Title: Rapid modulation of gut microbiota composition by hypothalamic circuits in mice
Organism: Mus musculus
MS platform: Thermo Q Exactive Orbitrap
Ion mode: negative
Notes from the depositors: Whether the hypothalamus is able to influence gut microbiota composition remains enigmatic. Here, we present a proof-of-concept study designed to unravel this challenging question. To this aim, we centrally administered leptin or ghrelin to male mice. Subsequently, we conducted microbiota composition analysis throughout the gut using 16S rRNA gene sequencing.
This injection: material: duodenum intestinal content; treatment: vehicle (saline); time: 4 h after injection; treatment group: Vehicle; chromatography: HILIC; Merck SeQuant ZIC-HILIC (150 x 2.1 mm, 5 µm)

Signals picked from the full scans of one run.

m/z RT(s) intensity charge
162.9836 1394 4.4e4 -
317.8310 1394 4.0e4 -
187.9352 1394 3.7e4 -
164.9583 1394 3.4e4 -
75.0090 1397 4.7e5 -
82.9467 1397 6.5e4 -
115.0051 1397 5.3e4 -
292.9870 1397 3.8e4 -
73.9708 1397 3.3e4 -
259.9338 1397 3.3e4 -
174.0418 1400 3.3e4 -
129.0571 1404 2.5e5 -
181.0378 1404 3.8e4 -
210.9322 1407 3.4e4 -
159.9732 1410 9.2e4 -
327.2336 1410 7.3e4 -
146.9731 1410 6.4e4 -
118.9054 1410 5.5e4 -
295.2282 1410 4.9e4 -
238.9323 1410 4.2e4 -
114.9912 1410 4.1e4 -
190.0192 1410 4.1e4 -
211.9144 1413 1.1e5 -
316.9484 1413 3.0e4 -
188.8589 1413 2.8e4 -
157.0883 1413 2.7e4 -
68.9958 1417 3.3e5 -
116.9086 1417 3.8e4 -
72.9933 1420 4.6e4 -
62.9854 1420 3.2e4 -
328.9040 1423 4.4e4 -
143.0725 1423 3.8e4 -
182.8977 1423 3.2e4 -
91.0277 1426 3.8e5 -
228.9992 1426 1.8e5 -
209.9198 1426 1.1e5 -
144.0679 1426 6.9e4 -
228.9050 1426 6.5e4 -
277.9067 1426 5.4e4 -
327.0950 1426 3.6e4 -
160.0627 1426 3.4e4 -
182.9011 1426 3.1e4 -
159.0676 1426 2.7e4 -
143.0363 1429 3.2e4 -
182.9968 1433 1.2e5 -
90.9752 1433 4.1e4 -
193.8550 1433 3.9e4 -
195.9066 1433 3.1e4 -
245.8950 1436 6.3e5 -
90.9810 1436 4.2e5 -
91.0276 1436 4.0e5 -
226.9098 1436 1.4e5 -
146.9247 1436 1.3e5 -
163.9148 1436 3.9e4 -
185.8461 1436 3.8e4 -
192.9297 1439 3.5e5 -
68.9959 1439 3.3e5 -
247.8925 1439 1.5e5 -
194.9251 1439 1.4e5 -
260.9163 1439 9.6e4 -
102.9347 1439 5.3e4 -
113.0258 1439 5.0e4 -
187.0987 1442 4.4e4 -
196.9218 1442 2.9e4 -
258.9369 1442 2.6e4 -
190.9504 1445 4.6e4 -
136.8959 1445 3.7e4 -
228.9829 1449 6.2e4 -
90.9816 1452 4.1e5 -
62.9854 1452 3.5e4 -
192.9599 1452 2.3e4 -
91.0280 1455 3.6e5 -
92.9755 1455 1.4e5 -
94.9726 1455 7.2e4 -
228.0647 1458 3.5e4 -
129.0401 1462 2.3e5 -
91.0125 1462 1.7e5 -
114.9912 1462 4.6e4 -
171.9483 1462 3.8e4 -
243.0097 1462 3.3e4 -
90.9872 1465 8.9e4 -
94.0122 1465 6.3e4 -
144.9247 1465 4.5e4 -
68.9948 1465 4.0e4 -
188.8587 1465 3.2e4 -
125.0369 1471 5.2e4 -
343.8943 1471 4.4e4 -
142.9831 1475 5.0e4 -
116.9086 1475 4.3e4 -
450.2858 1475 3.2e4 -
197.8087 1478 2.7e5 -
228.9991 1478 1.7e5 -
187.1097 1478 1.5e5 -
219.0151 1478 1.2e5 -
313.2388 1478 8.3e4 -
289.0679 1478 7.3e4 -
129.0327 1478 5.3e4 -
156.0678 1478 3.9e4 -
91.0151 1481 1.7e5 -
146.0472 1481 1.7e5 -
161.0468 1481 1.3e5 -
195.0520 1481 1.2e5 -
101.0256 1481 9.6e4 -
91.9908 1481 8.3e4 -
401.2919 1481 4.4e4 -
154.0588 1481 4.0e4 -
232.9322 1481 3.0e4 -
92.0352 1484 7.9e4 -
187.8723 1484 6.6e4 -
226.0656 1484 5.6e4 -
295.2280 1484 3.4e4 -
374.8802 1484 3.3e4 -
182.9010 1484 3.3e4 -
164.0728 1487 2.2e5 -
130.0887 1487 2.1e5 -
209.0674 1487 2.0e5 -
148.0451 1487 1.9e5 -
123.0629 1487 1.2e5 -
197.0677 1487 6.2e4 -
194.0830 1487 5.3e4 -
74.0250 1487 5.2e4 -
130.0635 1487 4.7e4 -
151.0625 1487 3.6e4 -
190.0191 1487 3.2e4 -
196.9480 1487 3.1e4 -
217.8782 1491 5.4e4 -
118.9054 1491 4.3e4 -
214.8921 1494 6.2e4 -
146.0295 1494 5.7e4 -
248.0777 1494 5.1e4 -
185.0577 1494 3.0e4 -
169.0884 1494 2.6e4 -
102.0207 1497 1.8e5 -
158.0834 1497 1.1e5 -
159.0787 1497 9.3e4 -
173.0942 1497 6.3e4 -
132.0680 1497 5.0e4 -
207.9193 1500 2.0e5 -
210.8680 1500 6.9e4 -
235.9267 1500 6.5e4 -
313.0988 1500 6.1e4 -
292.8965 1500 4.5e4 -
467.3019 1500 3.9e4 -
159.0675 1500 3.0e4 -
171.9875 1500 2.8e4 -
68.9958 1504 4.1e5 -
209.9498 1504 1.6e5 -
199.8877 1504 7.9e4 -
187.8549 1504 6.6e4 -
137.9192 1504 5.1e4 -
255.2330 1504 4.4e4 -
134.0011 1504 4.1e4 -
185.8461 1504 4.1e4 -
243.0627 1504 3.9e4 -
182.9826 1507 1.3e5 -
139.8740 1507 4.6e4 -
190.8558 1507 3.2e4 -
403.3071 1510 7.8e4 -
213.9175 1510 6.5e4 -
131.0476 1510 6.2e4 -
291.8995 1510 4.2e4 -
138.8614 1510 3.9e4 -
175.9824 1510 3.2e4 -
224.9093 1513 1.5e5 -
400.2792 1513 4.8e4 -
125.8741 1513 4.0e4 -
191.9331 1513 3.7e4 -
135.9723 1513 3.5e4 -
161.8770 1516 6.6e5 -
212.8855 1516 4.5e5 -
124.8924 1516 1.2e5 -
187.8531 1516 9.8e4 -
189.8503 1516 5.9e4 -
125.0370 1516 3.3e4 -
73.9708 1516 3.2e4 -
327.0954 1516 2.9e4 -
91.0277 1523 4.4e5 -
141.8692 1523 4.3e5 -
94.9727 1523 6.0e4 -
74.0250 1523 3.8e4 -
240.9026 1526 1.0e5 -
135.9221 1526 1.0e5 -
183.8493 1526 5.3e4 -
136.8959 1526 3.3e4 -
168.8882 1529 2.5e5 -
172.8689 1529 9.5e4 -
313.2388 1529 5.9e4 -
310.9321 1529 5.6e4 -
181.0379 1529 5.0e4 -
170.8344 1532 2.0e5 -
197.8906 1532 2.0e5 -
91.0147 1532 1.3e5 -
84.9437 1536 4.2e4 -
299.9311 1536 3.8e4 -
316.9102 1536 3.6e4 -
155.0475 1536 2.8e4 -
366.9855 1536 2.8e4 -
188.8957 1539 1.2e5 -
191.8632 1539 5.6e4 -
153.0318 1539 4.5e4 -
184.9031 1539 3.7e4 -
325.2388 1539 3.1e4 -
186.8986 1542 4.1e5 -
168.8374 1542 1.3e5 -
239.9041 1542 1.1e5 -
195.8561 1542 9.2e4 -
187.8709 1545 9.6e4 -
112.0418 1545 4.3e4 -
103.0049 1545 3.7e4 -
295.2282 1545 3.5e4 -
91.0271 1548 3.4e5 -
128.8795 1548 5.0e4 -
113.0259 1548 4.3e4 -
68.9958 1552 4.7e5 -
197.8530 1552 1.0e5 -
183.0005 1552 6.6e4 -
199.8509 1552 6.3e4 -
146.9724 1552 6.0e4 -
157.0130 1555 3.3e5 1
163.8741 1555 1.3e5 -
157.8845 1555 9.3e4 -
240.9113 1555 9.1e4 -
170.9455 1555 6.8e4 -
114.9912 1555 5.3e4 -
160.0416 1555 5.0e4 -
242.8998 1555 3.7e4 -
316.8750 1555 3.1e4 -
187.8735 1558 8.7e4 -
117.0572 1558 3.8e4 -
322.8390 1558 3.6e4 -
91.0275 1561 4.3e5 -
136.9111 1561 7.0e4 -
248.8873 1561 5.9e4 -
91.0233 1561 5.8e4 -
256.8221 1561 5.7e4 -
157.9719 1561 4.7e4 -
143.8663 1564 2.7e5 -
162.8952 1564 4.2e4 -
780.3541 1564 3.1e4 -
122.8957 1568 3.2e5 -
215.8813 1568 2.2e5 -
146.9842 1568 1.4e5 -
178.9215 1568 6.9e4 -
162.0573 1568 6.8e4 -
130.9936 1568 5.2e4 -
188.9340 1568 5.0e4 -
220.8992 1568 3.7e4 -
163.9301 1568 3.5e4 -
172.9589 1571 9.2e4 -
82.9466 1571 5.1e4 -
163.0413 1571 3.0e4 -
172.0989 1571 3.0e4 -
195.9067 1574 7.2e4 -
145.9511 1574 7.2e4 -
144.0466 1574 4.0e4 -
91.0137 1577 1.5e5 -
172.8313 1577 9.9e4 -
145.8634 1577 5.1e4 -
343.8943 1577 3.2e4 -
68.9959 1581 4.8e5 -
187.9352 1581 6.8e4 -
282.8413 1581 5.0e4 -
153.9012 1581 4.2e4 -
228.0648 1581 2.7e4 -
132.8692 1584 5.5e5 -
190.8597 1584 2.3e5 -
183.0051 1584 5.2e4 -
214.9543 1584 5.1e4 -
205.8404 1584 4.8e4 -
486.8761 1584 4.3e4 -
184.8957 1584 3.6e4 -
467.3016 1584 3.6e4 -
245.9025 1584 3.2e4 -
185.8667 1587 8.0e5 -
126.8824 1587 6.7e4 -
453.3050 1587 5.9e4 -
119.0363 1587 5.6e4 -
61.9900 1587 5.0e4 -
238.9322 1587 4.4e4 -
75.0090 1590 4.0e5 -
303.0836 1590 1.2e5 -
187.1097 1590 9.2e4 -
313.2387 1590 6.9e4 -
214.8919 1590 6.8e4 -
236.9539 1590 6.2e4 -
192.0675 1590 5.3e4 -
132.0680 1590 5.2e4 -
146.0294 1590 5.1e4 -
174.8299 1590 4.6e4 -
74.0249 1590 4.4e4 -
272.9119 1590 4.1e4 -
213.8841 1593 1.7e5 -
228.9852 1593 8.8e4 -
170.8852 1593 8.3e4 -
182.8977 1593 7.2e4 -
191.9297 1593 4.5e4 -
188.8588 1593 4.0e4 -
152.9971 1593 3.9e4 -
184.9032 1593 3.6e4 -
182.9829 1597 2.1e5 -
185.0576 1597 4.7e4 -
172.9425 1597 3.9e4 -
172.0276 1597 3.1e4 -
68.9958 1603 5.4e5 -
315.8336 1603 1.5e5 -
221.8430 1603 6.4e4 -
185.0941 1603 3.6e4 -
284.8382 1603 3.3e4 -
120.9027 1603 3.0e4 -
132.9932 1606 4.5e5 -
91.0275 1606 3.6e5 -
166.8342 1606 1.9e5 -
163.8408 1606 1.8e5 -
91.0147 1606 1.4e5 -
91.0117 1606 1.3e5 -
265.8508 1606 1.0e5 -
187.8734 1606 8.8e4 -
173.0943 1606 6.6e4 -
189.8708 1606 6.6e4 -
61.9862 1606 6.4e4 -
125.0258 1606 4.3e4 -
376.8770 1606 3.8e4 -
157.9719 1606 3.8e4 -
400.2793 1606 3.3e4 -
180.9008 1609 1.8e5 -
219.8461 1609 9.8e4 -
187.8532 1609 8.2e4 -
267.8478 1609 7.7e4 -
261.8130 1609 5.2e4 -
113.0564 1609 4.8e4 -
125.8743 1609 4.5e4 -
131.0476 1609 3.6e4 -
141.9250 1609 2.8e4 -
146.9731 1613 8.6e4 -
142.9830 1613 5.5e4 -
68.9939 1613 3.9e4 -
129.0322 1613 3.0e4 -
61.9753 1613 2.2e4 -
217.8782 1616 8.1e4 -
91.9908 1616 6.8e4 -
224.9998 1619 4.2e4 -
148.9813 1626 5.0e4 -
163.9301 1626 3.5e4 -
362.8752 1629 2.9e4 -
68.9959 1632 6.2e5 -
116.9300 1632 2.0e5 -
71.0139 1632 2.0e5 -
317.8307 1632 9.1e4 -
139.8739 1632 6.2e4 -
188.8588 1632 3.4e4 -
235.9541 1635 3.2e5 -
186.8650 1635 1.2e5 -
258.8189 1635 6.3e4 -
222.8304 1635 5.9e4 -
417.8731 1635 5.9e4 -
160.9166 1635 3.8e4 -
272.9119 1635 3.8e4 -
180.0676 1635 3.5e4 -
325.2387 1635 2.7e4 -
185.0939 1635 2.2e4 -
112.0530 1638 7.1e5 -
157.9774 1638 2.1e5 -
363.8349 1638 5.1e4 -
365.8317 1638 4.3e4 -
136.0528 1638 2.9e4 -
90.9829 1642 1.2e5 -
193.8550 1642 4.9e4 -
117.0572 1642 4.8e4 -
213.9116 1642 4.3e4 -
265.9118 1642 3.7e4 -
304.2364 1642 3.1e4 -
135.9723 1645 1.2e5 -
320.8422 1645 6.8e4 -
112.9913 1645 5.2e4 -
220.9274 1645 4.0e4 -
150.9927 1645 3.1e4 -
291.8992 1648 7.9e4 -
349.8583 1648 6.5e4 -
299.9193 1648 4.2e4 -
119.9507 1648 3.7e4 -
289.9022 1654 2.0e5 -
146.9400 1654 1.4e5 -
374.8803 1654 9.9e4 -
401.8992 1654 8.9e4 -
220.8737 1654 7.2e4 -
187.8714 1654 6.7e4 -
165.8378 1654 6.6e4 -
432.8389 1654 5.1e4 -
90.9865 1654 4.9e4 -
140.0115 1654 4.5e4 -
228.9026 1654 4.4e4 -
68.9959 1658 6.4e5 -
264.8802 1658 1.0e5 -
246.9274 1658 4.5e4 -
204.9327 1658 4.0e4 -
338.8137 1658 3.8e4 -
117.9300 1658 3.8e4 -
265.8771 1658 2.4e4 -
187.8532 1661 6.2e4 -
307.8733 1661 4.1e4 -
